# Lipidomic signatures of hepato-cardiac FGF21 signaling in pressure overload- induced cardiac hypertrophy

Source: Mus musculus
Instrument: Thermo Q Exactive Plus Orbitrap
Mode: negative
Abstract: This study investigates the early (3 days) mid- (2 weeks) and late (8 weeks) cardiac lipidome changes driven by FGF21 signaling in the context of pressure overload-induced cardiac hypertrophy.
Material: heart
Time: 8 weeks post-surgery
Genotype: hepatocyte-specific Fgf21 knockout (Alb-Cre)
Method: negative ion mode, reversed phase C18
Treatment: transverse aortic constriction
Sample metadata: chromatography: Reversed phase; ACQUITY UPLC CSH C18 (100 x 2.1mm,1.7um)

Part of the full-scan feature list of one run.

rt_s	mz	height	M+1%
285	860.5462	2.6e5	40
285	359.8460	9.7e4	-
285	511.0398	5.9e4	-
286	806.4986	2.3e5	64
287	788.5251	9.5e4	65
287	858.5658	7.9e4	-
287	786.5093	1.7e5	37
287	962.5231	9.6e4	-
287	996.4767	8.4e4	-
287	228.9052	8.2e4	-
287	838.5179	6.3e4	-
288	997.4759	1.1e5	71
289	909.5859	2.1e5	33
289	731.4882	6.5e4	-
289	234.9996	6.3e4	-
290	908.5826	2.2e5	-
291	798.5301	3.5e5	55
291	243.9529	7.3e4	-
291	293.1797	7.2e4	-
291	832.5145	2.8e5	-
291	748.5141	6.2e4	-
292	219.1133	1.2e5	-
293	840.6228	1.1e5	-
293	487.0207	8.3e4	-
293	862.5619	7.7e4	-
294	164.8946	3.9e5	-
294	235.9305	6.6e4	-
294	625.0501	6.5e4	-
294	796.5141	6.5e4	-
294	597.0552	6.4e4	-
294	549.0376	6.4e4	-
295	198.9409	4.2e5	-
295	736.4932	1.8e5	57
295	701.5846	8.4e4	-
295	453.0183	7.1e4	-
295	367.0039	6.6e4	-
295	593.0435	5.9e4	-
295	340.8599	5.9e4	-
296	158.8918	3.9e5	-
296	828.5192	3.8e5	63
296	746.6151	2.4e5	-
296	725.6420	2.1e5	-
296	230.9311	1.2e5	-
296	234.9291	1.2e5	-
296	551.0335	9.6e4	-
296	158.8891	9.2e4	-
296	387.0269	8.7e4	-
296	212.9969	7.2e4	-
296	545.0426	6.9e4	-
296	231.0047	6.6e4	-
296	463.0225	6.5e4	-
296	449.0067	6.2e4	-
296	427.0212	6.0e4	-
296	533.0056	6.0e4	-
296	589.0690	5.9e4	-
297	891.5510	3.4e5	64
297	988.5383	3.3e5	77
297	206.9416	3.0e5	-
297	864.5322	2.3e5	73
297	154.9728	1.3e5	-
297	250.9947	1.2e5	-
297	176.8865	9.4e4	-
297	547.0215	9.4e4	-
297	200.9972	8.5e4	-
297	653.0447	7.0e4	-
297	545.0253	6.7e4	-
297	639.0652	6.0e4	-
297	295.0012	6.0e4	-
298	203.9402	2.4e5	-
298	1022.4920	2.2e5	-
298	415.0215	8.6e4	-
298	565.0487	7.7e4	-
298	177.8879	7.6e4	-
298	230.9876	7.3e4	-
298	563.0330	6.8e4	-
298	164.9957	6.7e4	-
298	303.0274	5.9e4	-
298	200.9392	2.9e5	-
298	815.5228	1.5e5	-
298	233.9302	1.3e5	-
298	726.6454	1.1e5	-
298	323.0136	1.0e5	-
298	401.0059	9.1e4	-
298	413.0058	8.3e4	-
298	238.9318	8.2e4	-
298	289.0115	7.5e4	-
298	176.0705	7.3e4	-
298	277.0106	7.1e4	-
298	222.9994	7.0e4	-
298	597.0187	6.4e4	-
298	239.0141	5.9e4	-
299	1023.4909	3.1e5	82
299	942.5488	1.5e5	59
299	909.4218	1.5e5	-
299	790.5033	1.2e5	42
299	860.4188	9.1e4	-
299	647.0528	7.2e4	-
299	515.0516	7.2e4	-
299	579.0279	6.9e4	-
299	607.0593	6.6e4	-
299	509.0240	6.3e4	-
300	305.0229	1.0e5	-
300	403.0217	7.5e4	-
300	253.1193	7.4e4	-
300	220.9837	7.3e4	-
301	351.0090	9.9e4	-
301	419.0331	8.9e4	-
301	162.9976	7.8e4	-
301	197.0022	7.8e4	-
301	497.0246	7.3e4	-
301	397.0310	6.7e4	-
301	395.0152	6.1e4	-
301	485.0245	6.1e4	-
301	595.0404	6.1e4	-
301	257.0046	6.0e4	-
301	675.0471	5.9e4	-
302	806.5356	1.4e5	-
302	245.0040	6.9e4	-
302	579.0646	6.2e4	-
303	525.0558	6.3e4	-
303	445.0317	6.1e4	-
303	241.0102	1.1e5	-
303	807.5388	9.7e4	-
303	337.0298	8.7e4	-
303	433.0119	8.6e4	-
303	279.1716	8.6e4	-
303	229.0089	8.3e4	-
303	742.6325	7.3e4	-
303	529.0307	6.9e4	-
303	421.0124	6.9e4	-
303	797.5344	6.5e4	-
304	909.5513	1.4e5	61
304	339.0085	9.2e4	-
304	429.0370	6.2e4	-
304	175.0866	5.9e4	-
305	236.9952	7.4e4	-
306	342.8556	1.2e5	-
306	719.4877	1.0e5	-
306	341.8578	9.2e4	-
306	615.0457	6.1e4	-
307	788.5251	1.3e5	-
307	355.0203	1.1e5	-
307	359.8462	8.1e4	-
307	227.9066	7.7e4	-
307	156.0654	7.2e4	-
307	158.8919	3.7e5	-
307	258.9008	1.6e5	-
307	183.9162	9.7e4	-
307	338.8580	9.1e4	-
307	178.8576	9.1e4	-
307	182.9183	6.7e4	-
308	199.8502	3.2e5	-
308	244.8970	2.4e5	-
308	245.8946	2.2e5	-
308	243.9057	1.0e5	-
308	198.9035	1.0e5	-
308	212.9102	1.0e5	-
308	246.9997	1.0e5	-
308	216.8532	9.2e4	-
308	864.5773	8.4e4	-
308	226.9087	7.6e4	-
308	224.9958	7.4e4	-
308	818.5141	6.0e4	-
310	765.5771	1.5e5	43
310	878.5934	1.1e5	56
310	895.5356	9.0e4	62
310	204.9885	8.3e4	-
310	245.0039	8.3e4	-
310	789.5289	8.0e4	-
310	228.9053	7.5e4	-
310	950.5234	6.8e4	67
310	575.0527	6.8e4	-
310	816.5201	6.2e4	-
311	164.8943	3.6e5	-
311	201.8581	2.3e5	-
311	333.8566	1.6e5	-
311	291.0073	1.1e5	-
311	985.4754	7.7e4	76
311	200.8504	7.0e4	-
311	265.0106	6.9e4	-
311	567.0279	6.2e4	-
311	240.9112	6.2e4	-
311	202.8564	6.0e4	-
312	950.5926	1.1e5	58
312	924.5773	1.9e5	64
312	245.8242	1.8e5	-
312	832.5505	1.6e5	51
312	243.0773	1.3e5	-
312	808.5144	9.6e4	-
312	332.8558	9.1e4	-
312	235.1449	6.2e4	-
313	240.8249	3.7e5	-
313	244.8228	3.5e5	-
313	243.8239	3.4e5	-
313	178.8574	2.5e5	-
313	242.8232	2.0e5	-
313	334.8556	1.8e5	-
313	777.4725	1.7e5	44
313	330.8575	1.5e5	-
313	335.8566	1.2e5	-
313	201.8790	8.6e4	-
313	417.0175	7.3e4	-
313	307.0022	6.7e4	-
313	268.9856	6.7e4	-
313	609.0381	6.6e4	-
313	210.8474	6.6e4	-
313	651.0481	6.5e4	-
314	174.8597	3.9e5	-
314	934.4396	2.5e5	-
314	182.8554	2.0e5	-
314	248.8256	1.7e5	-
314	920.4397	1.6e5	80
314	207.8777	1.3e5	-
314	221.1289	1.2e5	-
314	161.9123	9.5e4	-
314	657.0567	6.6e4	-
314	264.9908	6.5e4	-
314	205.8770	6.1e4	-
315	212.8486	2.7e5	-
315	473.2828	2.5e5	41
315	182.8605	2.0e5	-
315	214.8456	1.6e5	-
315	211.8492	1.3e5	-
315	179.8559	1.2e5	-
315	764.5244	1.2e5	-
315	790.5030	1.2e5	-
315	701.5841	9.5e4	-
315	214.8507	8.9e4	-
315	208.8483	7.4e4	-
315	276.9915	6.7e4	-
315	248.9989	6.4e4	-
315	589.0315	6.3e4	-
315	655.0603	6.1e4	-
316	958.3902	3.6e5	59
316	725.6420	2.3e5	-
316	176.8582	2.1e5	-
316	884.4393	2.1e5	-
316	746.6125	1.8e5	-
316	209.8490	1.8e5	-
316	206.8499	1.7e5	-
316	365.0248	1.0e5	-
316	353.0246	8.2e4	-
316	150.8882	8.0e4	-
316	399.0102	7.4e4	-
316	559.0411	7.1e4	-
316	671.0353	6.7e4	-
316	756.4977	6.5e4	-
316	230.9875	6.5e4	-
316	191.0816	6.1e4	-
316	577.0319	6.1e4	-
317	179.8590	2.3e5	-
317	902.4282	2.3e5	72
317	210.8478	2.0e5	-
317	854.4956	1.9e5	49
317	170.9863	1.5e5	-
317	180.8548	1.1e5	-
317	182.9864	1.1e5	-
317	212.9972	9.4e4	-
317	429.0368	9.2e4	-
317	437.0234	8.3e4	-
317	267.0097	7.8e4	-
317	180.9907	7.2e4	-
317	531.0098	7.2e4	-
317	154.9913	7.2e4	-
317	679.0590	7.0e4	-
317	399.0267	6.9e4	-
317	709.0326	6.7e4	-
317	321.0179	6.5e4	-
317	507.0282	6.4e4	-
317	673.0511	6.2e4	-
317	689.0625	6.1e4	-
317	611.0340	6.0e4	-
317	195.0064	6.0e4	-
317	179.0114	6.0e4	-
318	495.0288	1.0e5	-
318	349.0132	9.5e4	-
318	285.0004	8.0e4	-
318	413.0258	7.3e4	-
318	539.0346	6.9e4	-
318	381.0198	6.7e4	-
318	184.8575	6.6e4	-
318	431.0160	6.5e4	-
318	509.0440	6.2e4	-
318	735.0485	6.0e4	-
319	177.8588	3.9e5	-
319	884.5386	2.2e5	-
319	808.5508	1.5e5	65
319	867.5514	1.1e5	57
319	710.6501	9.7e4	-
319	188.9971	9.4e4	-
319	744.4986	8.7e4	-
319	212.8449	7.8e4	-
319	946.4548	7.8e4	-
319	533.0425	7.4e4	-
319	699.0667	7.0e4	-
319	274.9958	6.4e4	-
319	603.0469	6.4e4	-
319	625.0322	6.4e4	-
320	795.5185	1.8e5	49
320	180.9883	9.8e4	-
320	999.4910	8.3e4	-
320	455.0144	7.4e4	-
320	840.5325	6.8e4	80
320	643.0406	6.7e4	-
320	461.0436	6.2e4	-
320	271.0011	5.9e4	-
320	515.0148	7.9e4	-
321	341.0041	8.8e4	-
321	747.6108	8.1e4	-
321	371.0151	7.7e4	-
321	964.5380	7.4e4	-
321	356.9994	7.1e4	-
322	839.6193	1.6e5	-
322	159.0551	7.8e4	-
322	309.1746	6.2e4	-
323	859.5354	2.6e5	-
323	835.5700	1.3e5	-
323	483.0455	7.4e4	-
323	204.8782	6.0e4	-
324	763.5614	2.7e5	42
324	201.8581	2.4e5	-
324	778.5700	1.3e5	50
324	513.0357	6.0e4	-
325	834.5666	2.3e5	-
325	156.0653	7.3e4	-
325	202.8564	6.7e4	-
326	199.8502	3.3e5	-
326	240.8249	3.0e5	-
326	336.8563	2.4e5	-
326	245.8946	2.4e5	-
326	244.8970	1.9e5	-
326	242.8232	1.8e5	-
326	333.8565	1.8e5	-
326	243.9057	1.5e5	-
326	198.8635	1.3e5	-
326	198.9034	7.8e4	-
326	217.8775	7.1e4	-
326	247.8237	6.2e4	-
327	243.8240	3.3e5	-
327	845.4284	2.3e5	46
327	216.8531	1.1e5	-
327	335.8565	1.0e5	-
327	274.8959	7.6e4	-
327	815.5622	7.4e4	-
327	182.9183	6.2e4	-
328	790.5396	2.5e5	50
328	776.5243	9.2e4	68
328	228.9052	7.5e4	-
328	762.5297	6.4e4	-
328	848.4274	6.3e4	-
329	234.9996	6.9e4	-
329	559.0211	6.5e4	-
329	186.9978	1.0e5	-
329	245.0040	7.8e4	-
329	866.5918	6.5e4	52
329	255.0261	5.9e4	-
330	766.5405	1.9e5	50
330	218.1293	6.3e4	-
330	159.0844	6.1e4	-
330	591.0475	5.9e4	-
331	975.4906	2.1e5	-
331	941.5418	1.0e5	49
331	894.5490	8.4e4	67
331	166.8900	7.0e4	-
331	423.0082	6.5e4	-
332	172.0968	4.3e5	-
332	212.9973	6.9e4	-
332	205.0085	6.1e4	-
332	843.5520	1.8e5	53
332	974.4919	1.3e5	-
332	383.0156	8.3e4	-
332	209.0034	6.9e4	-
333	940.5383	1.8e5	-
333	885.5508	1.8e5	55
333	976.4919	1.3e5	45
333	836.5244	1.1e5	-
333	763.6043	1.1e5	-
333	341.8578	1.0e5	-
333	866.5347	9.9e4	75
333	816.5335	9.3e4	74
333	230.9882	6.8e4	-
333	403.0212	5.9e4	-
334	796.5144	1.3e5	47
334	823.6250	6.8e4	58
334	251.1400	6.5e4	-
334	601.0305	6.0e4	-
335	720.4985	6.1e4	-
335	712.4930	3.2e5	39
335	808.5147	1.0e5	-
335	301.0118	6.4e4	-
336	773.5250	1.0e5	-
336	888.5770	6.6e4	84
337	176.0706	5.9e4	-
338	832.5509	1.8e5	77
338	332.8559	1.3e5	-
338	311.1637	1.2e5	-
338	961.4539	9.0e4	-
338	297.1465	6.9e4	-
338	202.8564	6.7e4	-
339	326.1881	2.2e5	-
